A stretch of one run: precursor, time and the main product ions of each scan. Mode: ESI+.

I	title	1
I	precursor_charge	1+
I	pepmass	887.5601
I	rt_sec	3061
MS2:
627.5648 / 100%,
704.5866 / 36%,
756.6879 / 21%,
702.5748 / 8%,
869.7556 / 5%,
703.6710 / 4%,
309.3460 / 4%,
343.1869 / 4%,
269.1703 / 4%,
341.3885 / 3%,
701.6025 / 2%,
857.6489 / 2%
//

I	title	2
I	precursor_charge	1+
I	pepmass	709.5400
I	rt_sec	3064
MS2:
184.0730 / 100%,
185.0765 / 36%,
186.0772 / 28%,
187.0808 / 4%,
124.9992 / 3%
//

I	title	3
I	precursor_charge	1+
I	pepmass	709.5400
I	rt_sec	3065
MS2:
184.0410 / 100%,
185.0353 / 39%,
186.0436 / 28%,
187.0960 / 4%
//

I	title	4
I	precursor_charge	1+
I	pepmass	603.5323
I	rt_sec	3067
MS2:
603.5324 / 100%,
95.0850 / 58%,
109.1008 / 43%,
121.1008 / 42%,
265.2519 / 41%,
135.1165 / 40%,
97.1007 / 31%,
149.1322 / 22%,
111.1164 / 20%,
247.2416 / 18%,
123.1165 / 17%,
93.0694 / 13%,
107.0851 / 13%,
163.1478 / 8%,
137.1323 / 8%,
151.1478 / 7%,
165.1636 / 6%,
153.1270 / 6%,
111.0804 / 5%,
139.1117 / 4%,
177.1634 / 3%,
113.0958 / 3%,
167.1429 / 3%,
191.1792 / 3%,
125.1321 / 3%,
125.0957 / 3%,
205.1943 / 2%,
99.0799 / 2%,
179.1790 / 2%,
97.0645 / 2%,
127.1118 / 2%,
341.2978 / 1%,
91.0538 / 1%,
195.1741 / 1%,
263.2365 / 1%,
141.1273 / 1%
//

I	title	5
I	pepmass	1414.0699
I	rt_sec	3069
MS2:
707.5874 / 100%,
706.7087 / 90%,
708.5181 / 25%,
721.6332 / 16%,
720.6337 / 13%,
890.7407 / 8%,
889.7194 / 5%,
891.7312 / 3%,
722.6362 / 3%,
1354.1241 / 3%
//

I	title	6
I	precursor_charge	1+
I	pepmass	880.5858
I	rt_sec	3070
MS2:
862.8201 / 100%,
184.0947 / 74%,
846.6526 / 44%,
863.6407 / 35%,
695.8207 / 28%,
309.2713 / 26%,
820.6386 / 22%,
556.6411 / 15%,
850.7502 / 15%,
611.9929 / 14%,
341.4229 / 14%,
283.3277 / 13%,
794.7762 / 11%,
517.4319 / 11%,
603.5489 / 10%,
722.5718 / 10%,
579.7354 / 10%,
787.6425 / 10%,
482.4512 / 9%,
594.4832 / 9%,
279.2135 / 9%,
823.0129 / 8%,
821.7449 / 8%,
312.2928 / 8%,
523.6237 / 8%,
748.5721 / 8%,
570.3366 / 8%,
509.8047 / 8%,
655.9586 / 7%,
735.7308 / 7%,
714.6851 / 7%,
187.0467 / 7%,
868.7901 / 7%,
507.4600 / 7%,
665.7735 / 7%,
724.0741 / 7%
//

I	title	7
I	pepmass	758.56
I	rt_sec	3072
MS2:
184.0739 / 100%,
185.0395 / 28%,
186.0997 / 10%
//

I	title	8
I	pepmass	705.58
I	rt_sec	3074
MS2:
184.0729 / 100%,
185.0764 / 27%,
186.0772 / 11%
//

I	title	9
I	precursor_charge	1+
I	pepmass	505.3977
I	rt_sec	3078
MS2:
487.5045 / 100%,
488.5117 / 48%,
475.5050 / 16%,
469.5112 / 10%,
449.5465 / 8%,
447.5330 / 8%,
123.1457 / 6%,
460.5194 / 5%,
448.9271 / 5%,
193.2421 / 4%,
333.4106 / 4%,
497.3264 / 4%,
431.3132 / 3%,
403.4672 / 3%,
450.5141 / 3%,
137.1360 / 3%,
459.4254 / 3%,
319.3317 / 3%,
379.2572 / 3%,
476.5475 / 2%,
209.2003 / 2%,
281.2937 / 2%,
393.4496 / 2%,
363.2415 / 2%,
249.2618 / 2%
//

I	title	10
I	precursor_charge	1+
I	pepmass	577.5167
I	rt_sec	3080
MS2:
577.5169 / 100%,
95.0850 / 34%,
109.1008 / 23%,
265.2519 / 14%,
123.1165 / 14%,
97.1007 / 13%,
135.1165 / 11%,
121.1008 / 11%,
239.2364 / 9%,
149.1321 / 8%,
111.1165 / 8%,
247.2416 / 7%,
137.1323 / 7%,
151.1477 / 4%,
465.2546 / 4%,
165.1633 / 3%,
107.0852 / 3%,
163.1472 / 3%,
93.0694 / 3%,
125.1319 / 2%,
221.2254 / 2%,
177.1636 / 2%,
219.2105 / 2%,
521.3148 / 2%,
237.2208 / 2%,
113.0959 / 2%,
111.0802 / 1%,
99.0800 / 1%,
267.2671 / 1%,
179.1788 / 1%,
153.1267 / 1%,
139.1115 / 1%
//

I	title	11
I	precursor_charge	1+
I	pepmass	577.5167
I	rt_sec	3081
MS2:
265.2744 / 100%,
559.5999 / 56%,
239.2650 / 54%,
521.3417 / 38%,
321.2959 / 38%,
341.3376 / 31%,
247.2394 / 23%,
503.5392 / 22%,
237.2009 / 15%,
560.6005 / 10%,
149.0798 / 9%,
135.1105 / 8%,
137.1270 / 8%,
151.1399 / 8%,
123.1588 / 7%,
541.6345 / 7%,
558.6354 / 6%,
121.1618 / 6%,
163.1191 / 6%,
266.2749 / 5%,
517.6309 / 4%,
519.6054 / 4%,
297.3619 / 4%,
179.1570 / 4%,
522.4294 / 4%,
240.2446 / 4%,
221.2699 / 3%,
303.2672 / 3%,
339.3454 / 3%,
313.3107 / 3%
//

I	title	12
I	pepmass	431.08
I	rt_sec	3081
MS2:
343.0147 / 100%,
361.0254 / 71%,
149.0446 / 24%,
342.0173 / 20%,
341.0168 / 19%,
431.0855 / 18%,
360.0284 / 14%,
359.0274 / 13%,
151.0412 / 10%,
147.0651 / 8%,
201.1269 / 6%,
202.1300 / 6%,
326.9833 / 5%,
225.0423 / 4%,
150.0433 / 3%,
227.0394 / 3%,
167.0547 / 3%
//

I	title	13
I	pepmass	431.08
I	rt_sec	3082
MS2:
343.0154 / 100%,
342.0377 / 17%,
341.0479 / 15%,
361.0054 / 14%,
343.6920 / 4%,
360.1841 / 4%,
358.9539 / 2%
//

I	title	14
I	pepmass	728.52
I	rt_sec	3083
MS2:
146.9815 / 100%,
523.4706 / 55%,
545.4521 / 49%,
184.0730 / 22%,
669.4421 / 12%,
441.2365 / 5%,
728.5173 / 4%,
544.4964 / 4%,
413.2047 / 3%,
211.2055 / 3%,
239.2363 / 3%,
109.1009 / 2%
//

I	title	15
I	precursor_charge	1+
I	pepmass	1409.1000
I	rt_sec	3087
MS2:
889.6312 / 100%,
706.5746 / 73%,
703.6097 / 70%,
704.6155 / 20%,
888.8365 / 19%,
705.7911 / 18%,
887.7280 / 12%,
720.5926 / 9%,
886.6691 / 7%,
717.5956 / 4%,
890.6047 / 3%,
685.5874 / 3%,
707.6495 / 2%
//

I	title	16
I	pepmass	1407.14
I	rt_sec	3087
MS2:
703.7084 / 100%,
886.7344 / 66%,
704.6725 / 49%,
887.7422 / 38%,
717.6791 / 4%,
685.6781 / 3%,
718.7155 / 2%
//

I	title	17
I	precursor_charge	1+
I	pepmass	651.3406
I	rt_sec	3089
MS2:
634.2642 / 100%,
295.2310 / 59%,
321.9993 / 29%,
341.3709 / 10%,
595.4604 / 9%,
277.3028 / 7%,
632.8448 / 5%,
594.5424 / 3%,
371.1100 / 3%
//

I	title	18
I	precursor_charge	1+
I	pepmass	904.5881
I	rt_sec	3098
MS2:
887.4296 / 100%,
894.0587 / 45%,
627.8021 / 41%,
644.7205 / 15%,
583.5149 / 12%,
631.5953 / 9%,
636.7392 / 9%,
776.7692 / 8%,
493.5934 / 7%,
846.8810 / 7%,
830.6898 / 6%,
707.7426 / 6%,
774.9289 / 6%,
414.7459 / 6%,
610.8550 / 6%,
625.5817 / 5%,
284.3138 / 5%,
792.6277 / 5%,
399.4445 / 5%,
523.6247 / 4%,
642.2546 / 4%,
451.4149 / 4%,
888.0962 / 4%,
670.7499 / 4%,
604.2671 / 3%,
603.6300 / 3%,
593.9847 / 3%,
397.4120 / 2%,
251.1403 / 2%,
327.3594 / 2%,
827.6744 / 2%
//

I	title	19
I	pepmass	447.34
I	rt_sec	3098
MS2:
343.0144 / 100%,
361.0252 / 66%,
149.0229 / 57%,
149.0446 / 25%,
341.0157 / 16%,
342.0175 / 14%,
431.0852 / 13%,
359.0284 / 11%,
360.0279 / 10%,
151.0408 / 9%,
147.0652 / 6%,
149.0620 / 3%,
326.9818 / 3%,
225.0425 / 3%,
207.0337 / 3%,
100.9442 / 2%,
173.8177 / 2%,
434.2603 / 2%
//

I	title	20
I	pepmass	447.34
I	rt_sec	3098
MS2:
431.0729 / 100%,
289.0996 / 23%,
141.0798 / 20%,
307.1910 / 7%,
85.1166 / 6%,
99.1226 / 4%,
431.7854 / 3%,
429.8962 / 3%,
149.0780 / 2%,
343.0771 / 2%
//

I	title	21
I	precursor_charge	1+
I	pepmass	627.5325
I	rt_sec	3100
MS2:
341.3041 / 100%,
627.5319 / 37%,
95.0850 / 28%,
119.0851 / 25%,
91.0537 / 19%,
109.1007 / 19%,
203.1788 / 18%,
133.1008 / 18%,
105.0694 / 15%,
93.0693 / 11%,
97.1006 / 10%,
395.3136 / 9%,
131.0852 / 9%,
123.1165 / 8%,
121.1007 / 8%,
147.1164 / 8%,
117.0695 / 7%,
269.2253 / 6%,
267.2673 / 6%,
145.1010 / 6%,
107.0851 / 6%,
157.1007 / 5%,
111.1165 / 5%,
137.1320 / 5%,
175.1477 / 4%,
97.0642 / 4%,
171.1163 / 4%,
135.1158 / 4%,
185.1317 / 4%,
159.1162 / 4%,
161.1320 / 3%,
285.2788 / 3%,
287.2372 / 3%,
123.0802 / 3%,
339.2895 / 3%,
129.0691 / 3%
//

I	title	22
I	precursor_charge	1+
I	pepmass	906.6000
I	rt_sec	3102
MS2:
888.7448 / 100%,
309.3837 / 68%,
889.9102 / 59%,
370.4476 / 29%,
871.8613 / 26%,
637.6012 / 22%,
848.9602 / 22%,
629.7827 / 21%,
815.5579 / 19%,
624.7108 / 18%,
429.1389 / 17%,
872.9422 / 17%,
876.3052 / 17%,
817.6893 / 16%,
609.7852 / 16%,
581.4511 / 11%,
893.8086 / 11%,
845.3740 / 11%,
734.8664 / 10%,
511.6245 / 10%,
324.2515 / 10%,
613.0182 / 10%,
642.1799 / 10%,
355.4051 / 10%,
721.6573 / 10%,
894.9157 / 10%,
868.7264 / 9%,
594.6171 / 9%,
654.7048 / 9%,
874.8370 / 9%,
516.5438 / 9%,
666.2725 / 9%,
368.7495 / 9%,
818.7082 / 8%,
848.1345 / 8%,
681.0994 / 8%
//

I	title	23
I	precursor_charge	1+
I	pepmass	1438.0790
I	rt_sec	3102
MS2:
732.6201 / 100%,
706.6188 / 92%,
733.5977 / 40%,
707.5818 / 34%,
746.6501 / 14%,
720.6066 / 13%,
915.7252 / 6%,
889.6514 / 6%,
747.6340 / 6%,
721.6244 / 5%,
1379.1061 / 4%,
916.7366 / 4%,
1380.0801 / 4%,
890.6864 / 3%,
734.5801 / 2%
//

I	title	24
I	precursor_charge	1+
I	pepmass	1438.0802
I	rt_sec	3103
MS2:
732.5918 / 100%,
706.5427 / 99%,
746.5996 / 14%,
720.5455 / 13%,
707.5465 / 9%,
733.5665 / 8%,
731.7369 / 8%,
915.6937 / 7%,
889.5739 / 6%,
1378.9330 / 6%,
916.6627 / 5%,
917.6483 / 5%,
730.6656 / 4%,
704.6456 / 3%,
734.5625 / 3%
//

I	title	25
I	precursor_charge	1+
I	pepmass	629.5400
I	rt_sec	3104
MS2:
341.3645 / 100%,
342.3271 / 94%,
343.2930 / 39%,
271.2297 / 6%,
270.2329 / 6%,
269.2419 / 6%,
611.5908 / 5%,
345.3242 / 5%,
203.1902 / 3%,
309.3742 / 3%,
344.2536 / 3%,
204.2036 / 2%
//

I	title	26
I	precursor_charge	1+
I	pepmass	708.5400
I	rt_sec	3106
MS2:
184.0730 / 100%,
185.0765 / 25%,
186.0772 / 11%,
124.9995 / 3%
//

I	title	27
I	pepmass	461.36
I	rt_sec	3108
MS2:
289.1512 / 100%,
303.2466 / 81%,
141.1324 / 76%,
155.1276 / 64%,
445.2031 / 55%,
307.2442 / 45%,
195.1182 / 44%,
321.2428 / 36%,
149.0767 / 23%,
443.4644 / 20%,
177.1587 / 16%,
339.3119 / 8%,
363.3279 / 6%,
167.1776 / 6%,
288.0169 / 5%,
301.1980 / 5%,
195.7882 / 3%,
151.1471 / 3%,
429.3383 / 3%,
453.3363 / 3%,
374.4046 / 2%
//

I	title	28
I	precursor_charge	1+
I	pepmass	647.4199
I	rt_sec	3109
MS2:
591.3587 / 100%,
647.4210 / 85%,
535.2960 / 55%,
479.2334 / 7%
//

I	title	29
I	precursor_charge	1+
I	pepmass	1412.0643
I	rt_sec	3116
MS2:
706.6155 / 100%,
720.6440 / 14%,
707.5736 / 11%,
889.6674 / 6%,
1353.0768 / 2%
//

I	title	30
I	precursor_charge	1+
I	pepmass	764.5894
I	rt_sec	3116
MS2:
623.5356 / 100%,
706.5692 / 75%,
579.5413 / 33%,
184.0534 / 13%,
578.5345 / 3%
//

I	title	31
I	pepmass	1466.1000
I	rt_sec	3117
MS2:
733.6343 / 100%,
732.6469 / 56%,
734.5835 / 51%,
747.6116 / 14%,
748.6347 / 8%,
746.5996 / 8%,
916.6608 / 5%,
1407.0715 / 5%,
917.6461 / 4%,
915.7067 / 3%,
760.6403 / 2%
//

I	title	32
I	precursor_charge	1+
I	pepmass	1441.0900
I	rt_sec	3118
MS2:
733.6560 / 100%,
707.6631 / 92%,
734.5903 / 66%,
708.6045 / 57%,
706.6907 / 53%,
732.6876 / 51%,
747.6462 / 14%,
721.6317 / 13%,
735.5850 / 11%,
748.6354 / 10%,
722.6233 / 8%,
709.5910 / 8%,
1381.1176 / 8%,
720.6365 / 7%,
746.6437 / 7%,
916.7131 / 6%,
890.7020 / 5%,
917.7129 / 5%,
891.6719 / 4%,
1382.0803 / 3%,
889.7117 / 2%,
915.6281 / 2%
//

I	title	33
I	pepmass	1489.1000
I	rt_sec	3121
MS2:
756.6030 / 100%,
757.6116 / 92%,
783.6160 / 89%,
733.6122 / 87%,
732.5922 / 84%,
782.6238 / 78%,
706.5646 / 75%,
707.5742 / 61%,
1430.0826 / 17%,
797.6735 / 14%,
771.6333 / 14%,
770.6935 / 13%,
720.5810 / 13%,
746.6501 / 12%,
747.6983 / 11%,
796.7430 / 9%,
966.7157 / 7%,
721.6901 / 7%,
916.6742 / 6%,
940.6615 / 6%,
939.7212 / 5%,
915.7069 / 5%,
889.6241 / 4%,
890.8152 / 4%,
965.6523 / 3%,
1429.2670 / 3%,
781.9291 / 2%
//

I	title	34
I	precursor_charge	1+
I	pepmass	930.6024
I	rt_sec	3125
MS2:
912.7356 / 100%,
483.4879 / 25%,
637.6049 / 23%,
469.3327 / 20%,
872.6309 / 19%,
484.4848 / 15%,
913.7946 / 14%,
898.8081 / 13%,
470.4361 / 11%,
896.7579 / 9%,
309.3819 / 9%,
916.0310 / 7%,
636.5917 / 7%,
606.7319 / 7%,
287.0604 / 7%,
607.6111 / 7%,
255.2754 / 6%,
895.8263 / 6%,
227.2124 / 6%,
591.5308 / 6%,
729.5000 / 6%,
782.1922 / 6%,
778.7944 / 6%,
794.1619 / 6%,
890.6829 / 5%,
877.7914 / 5%,
770.3038 / 5%,
839.8474 / 5%,
684.0233 / 5%,
791.5630 / 5%,
828.4838 / 5%,
894.6460 / 5%,
625.4872 / 5%,
825.0199 / 4%,
610.8221 / 4%,
758.6793 / 4%
//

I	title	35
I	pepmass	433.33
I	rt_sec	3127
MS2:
415.4493 / 100%,
289.1207 / 89%,
275.1125 / 85%,
127.1108 / 73%,
141.1231 / 73%,
293.1513 / 33%,
307.1815 / 25%,
148.9822 / 24%,
377.4330 / 17%,
414.4804 / 14%,
416.3720 / 9%,
191.2191 / 9%,
195.1736 / 7%,
123.1569 / 6%,
335.3895 / 6%,
321.1805 / 6%,
137.1738 / 6%,
95.1054 / 5%,
109.0956 / 5%,
397.3782 / 5%,
151.1939 / 5%,
349.4146 / 4%,
165.1271 / 4%,
111.1170 / 4%,
247.2407 / 4%,
135.1525 / 4%,
125.1632 / 4%,
351.4022 / 4%,
233.2330 / 3%,
291.3409 / 3%,
253.3163 / 3%,
331.4002 / 3%,
139.1572 / 3%,
265.2894 / 3%,
345.1565 / 3%,
337.3686 / 3%
//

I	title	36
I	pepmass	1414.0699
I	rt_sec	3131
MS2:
707.5923 / 100%,
706.6422 / 95%,
708.5552 / 26%,
721.6174 / 16%,
720.6337 / 14%,
890.7023 / 8%,
889.6471 / 5%,
722.6066 / 4%,
1353.9496 / 4%,
891.7781 / 2%,
1355.1154 / 2%
//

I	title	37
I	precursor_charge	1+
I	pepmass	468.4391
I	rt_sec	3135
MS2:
368.3515 / 100%,
468.4402 / 76%,
311.2937 / 23%,
328.3204 / 20%,
184.0731 / 5%,
123.1166 / 4%,
412.3770 / 3%,
102.0909 / 3%
//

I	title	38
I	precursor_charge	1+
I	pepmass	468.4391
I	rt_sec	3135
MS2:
368.3703 / 100%,
328.3287 / 18%,
450.4532 / 13%,
311.3155 / 12%,
369.3751 / 8%,
412.4185 / 7%,
451.4006 / 5%,
329.3421 / 4%,
217.1188 / 3%,
184.1472 / 3%
//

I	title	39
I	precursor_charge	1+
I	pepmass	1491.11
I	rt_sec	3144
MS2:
758.6188 / 100%,
759.5741 / 96%,
732.5836 / 89%,
733.5579 / 86%,
773.6016 / 15%,
772.6234 / 14%,
746.5815 / 13%,
747.5906 / 11%,
1432.0269 / 10%,
942.6400 / 8%,
757.7158 / 7%,
941.6222 / 6%,
916.6196 / 6%,
734.5747 / 5%,
915.6257 / 4%,
756.6385 / 2%,
735.6832 / 2%
//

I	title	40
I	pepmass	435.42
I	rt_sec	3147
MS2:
417.4554 / 100%,
351.3683 / 17%,
309.2965 / 15%,
337.3390 / 13%,
295.3030 / 11%,
399.4551 / 11%,
365.3735 / 11%,
323.3256 / 11%,
281.2788 / 10%,
267.2640 / 10%,
379.4037 / 9%,
291.3279 / 8%,
165.1685 / 7%,
389.4705 / 7%,
253.2441 / 6%,
239.2410 / 6%,
207.2140 / 6%,
225.2046 / 6%,
137.1132 / 6%,
183.1668 / 6%,
249.2535 / 5%,
179.1815 / 5%,
123.1494 / 5%,
151.1593 / 5%,
221.2548 / 5%,
333.3771 / 4%,
263.2887 / 4%,
277.2855 / 4%,
193.1785 / 4%,
197.1761 / 4%,
211.1811 / 4%,
319.3285 / 3%,
235.2787 / 3%,
347.3717 / 3%,
155.1549 / 2%,
169.1847 / 2%
//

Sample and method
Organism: Homo sapiens
Acquired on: LTQ Orbitrap Velos
Run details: method: lipidomics, positive mode, HSS T3 column, LTQ Orbitrap Velos; material: primary human microvascular endothelial cells; extract: MPLEx chloroform phase (lipids); treatment: icMERS-CoV infection; time: 0 h
Data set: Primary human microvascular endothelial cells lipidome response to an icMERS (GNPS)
